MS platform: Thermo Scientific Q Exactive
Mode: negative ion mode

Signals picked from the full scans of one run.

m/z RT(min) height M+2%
334.026 11.72 2.4e5 -
709.121 11.72 1.2e5 -
134.865 11.72 5.7e4 -
306.067 11.73 9.2e4 -
742.068 11.75 2.0e5 -
98.974 11.75 1.8e5 -
633.127 11.79 4.8e4 -
158.082 11.80 1.2e5 -
144.067 11.80 9.6e4 -
107.036 11.80 9.1e4 -
122.025 11.80 8.9e4 -
130.051 11.80 8.6e4 -
148.063 11.80 5.0e4 -
135.045 11.83 9.0e4 -
96.960 11.84 2.2e5 -
148.952 11.84 5.4e4 -
115.077 11.85 2.3e5 -
96.960 11.86 2.3e5 -
423.030 11.86 8.1e4 -
96.960 11.90 2.6e5 -
135.045 11.91 1.0e5 -
96.960 11.93 2.8e5 -
96.960 11.99 2.6e5 -
97.000 11.99 1.7e5 -
118.993 12.00 3.8e5 -
126.905 12.00 2.8e5 -
92.011 12.00 1.2e5 -
122.025 12.00 1.0e5 -
76.012 12.00 7.2e4 -
172.098 12.00 4.4e4 -
96.960 12.02 2.8e5 -
119.077 12.02 2.2e5 -
148.952 12.03 5.0e4 -
101.061 12.04 2.3e5 -
256.236 12.07 1.8e5 -
118.994 12.10 2.2e5 -
97.000 12.10 1.5e5 -
96.939 12.10 1.4e5 -
140.964 12.10 6.5e4 -
96.960 12.13 3.0e5 -
135.045 12.14 1.0e5 -
119.076 12.16 1.8e5 -
96.939 12.18 1.3e5 -
182.989 12.18 4.6e4 -
96.960 12.19 3.0e5 -
126.905 12.19 2.9e5 -
119.077 12.20 2.2e5 -
141.071 12.20 7.0e4 -
96.960 12.26 3.3e5 -
140.964 12.27 5.8e4 -
148.952 12.27 4.5e4 -
131.091 12.29 1.6e5 -
98.974 12.30 1.6e5 -
96.960 12.31 2.8e5 -
213.186 12.31 5.0e4 -
135.045 12.34 9.4e4 -
96.960 12.35 2.9e5 -
106.025 12.35 4.5e4 -
97.001 12.36 1.2e5 -
105.019 12.36 7.5e4 -
123.036 12.36 6.8e4 -
148.063 12.36 5.4e4 -
211.097 12.36 4.9e4 -
96.939 12.37 1.6e5 -
118.993 12.38 2.4e5 -
140.963 12.38 7.5e4 -
97.000 12.41 1.6e5 -
265.057 12.41 1.1e5 -
119.077 12.42 3.3e5 -
141.071 12.42 8.0e4 -
521.983 12.42 6.1e4 -
98.974 12.43 1.4e5 -
95.025 12.44 3.8e5 -
72.993 12.44 3.7e5 -
181.062 12.44 3.6e5 -
128.035 12.44 3.6e5 -
109.041 12.44 3.4e5 -
136.040 12.44 3.4e5 -
92.011 12.44 3.4e5 -
116.035 12.44 3.2e5 -
117.056 12.44 2.7e5 -
122.025 12.44 2.7e5 -
130.051 12.44 2.7e5 -
94.030 12.44 2.6e5 -
220.082 12.44 2.5e5 -
135.045 12.44 2.4e5 -
123.056 12.44 2.4e5 -
108.046 12.44 2.3e5 -
112.041 12.44 2.3e5 -
94.972 12.44 2.3e5 -
131.091 12.44 2.2e5 -
208.082 12.44 2.0e5 -
158.082 12.44 1.9e5 -
100.004 12.44 1.9e5 -
177.040 12.44 1.8e5 -
191.056 12.44 1.8e5 -
144.066 12.44 1.8e5 -
122.035 12.44 1.8e5 -
104.035 12.44 1.8e5 -
235.181 12.44 1.7e5 -
113.025 12.44 1.6e5 -
110.036 12.44 1.5e5 -
106.041 12.44 1.4e5 -
121.041 12.44 1.4e5 -
161.045 12.44 1.4e5 -
110.025 12.44 1.4e5 -
112.999 12.44 1.4e5 -
185.093 12.44 1.3e5 -
146.046 12.44 1.3e5 -
120.067 12.44 1.2e5 -
97.041 12.44 1.2e5 -
224.165 12.44 1.1e5 -
139.051 12.44 1.1e5 -
172.098 12.44 1.0e5 -
165.067 12.44 1.0e5 -
221.066 12.44 9.3e4 -
142.051 12.44 9.1e4 -
173.118 12.44 8.8e4 -
206.067 12.44 8.7e4 -
144.045 12.44 8.5e4 -
253.144 12.44 8.5e4 -
151.051 12.44 8.5e4 -
160.061 12.44 8.1e4 -
346.260 12.44 7.8e4 -
128.072 12.44 7.4e4 -
92.025 12.44 7.3e4 -
150.056 12.44 7.2e4 -
127.051 12.44 7.2e4 -
234.098 12.44 7.0e4 -
114.056 12.44 6.8e4 -
127.015 12.44 6.4e4 -
141.030 12.44 6.1e4 -
141.067 12.44 5.9e4 -
140.035 12.44 5.5e4 -
155.082 12.44 5.2e4 -
107.036 12.44 5.2e4 -
232.082 12.44 5.0e4 -
266.187 12.44 4.8e4 -
135.031 12.44 4.5e4 -
186.113 12.44 4.4e4 -
149.047 12.44 4.3e4 -
97.000 12.46 1.5e5 -
243.075 12.46 7.7e4 -
203.023 12.48 1.6e5 -
535.084 12.48 1.5e5 -
98.974 12.48 1.2e5 -
227.101 12.48 5.5e4 -
135.045 12.49 1.0e5 -
140.963 12.49 8.1e4 -
202.029 12.49 6.7e4 -
96.960 12.50 2.7e5 -
96.939 12.50 1.5e5 -
97.000 12.53 1.5e5 -
122.025 12.53 8.2e4 -
105.955 12.53 6.8e4 -
140.964 12.54 7.3e4 -
118.994 12.55 2.4e5 -
198.918 12.56 1.0e5 -
96.960 12.57 2.9e5 -
126.905 12.57 2.5e5 -
135.045 12.57 8.8e4 -
238.981 12.57 5.3e4 -
96.939 12.59 1.4e5 -
135.045 12.64 9.1e4 -
96.960 12.67 3.0e5 -
118.994 12.67 2.0e5 -
97.001 12.67 1.2e5 -
434.864 12.67 8.8e4 -
141.070 12.68 8.1e4 -
106.024 12.68 6.1e4 -
122.025 12.72 8.4e4 -
98.974 12.74 1.1e5 -
202.026 12.75 1.4e5 -
301.906 12.75 5.3e4 -
279.924 12.75 4.5e4 -
146.966 12.76 2.5e5 -
96.960 12.77 3.0e5 -
92.011 12.77 1.8e5 -
123.035 12.77 5.1e4 -
120.041 12.77 4.5e4 -
156.998 12.78 9.8e4 -
119.077 12.79 2.7e5 -
235.953 12.79 2.2e5 -
106.025 12.79 5.3e4 -
140.964 12.80 7.2e4 -
260.976 12.81 9.7e4 -
92.011 12.82 2.6e5 -
118.051 12.82 2.0e5 -
135.045 12.82 1.5e5 -
122.025 12.82 1.4e5 -
105.019 12.82 1.4e5 -
222.098 12.82 1.4e5 -
123.056 12.82 1.2e5 -
158.082 12.82 1.1e5 -
220.082 12.82 1.0e5 -
148.044 12.82 9.5e4 -
181.062 12.82 9.0e4 -
110.025 12.82 8.4e4 -
224.165 12.82 7.5e4 -
172.098 12.82 7.2e4 -
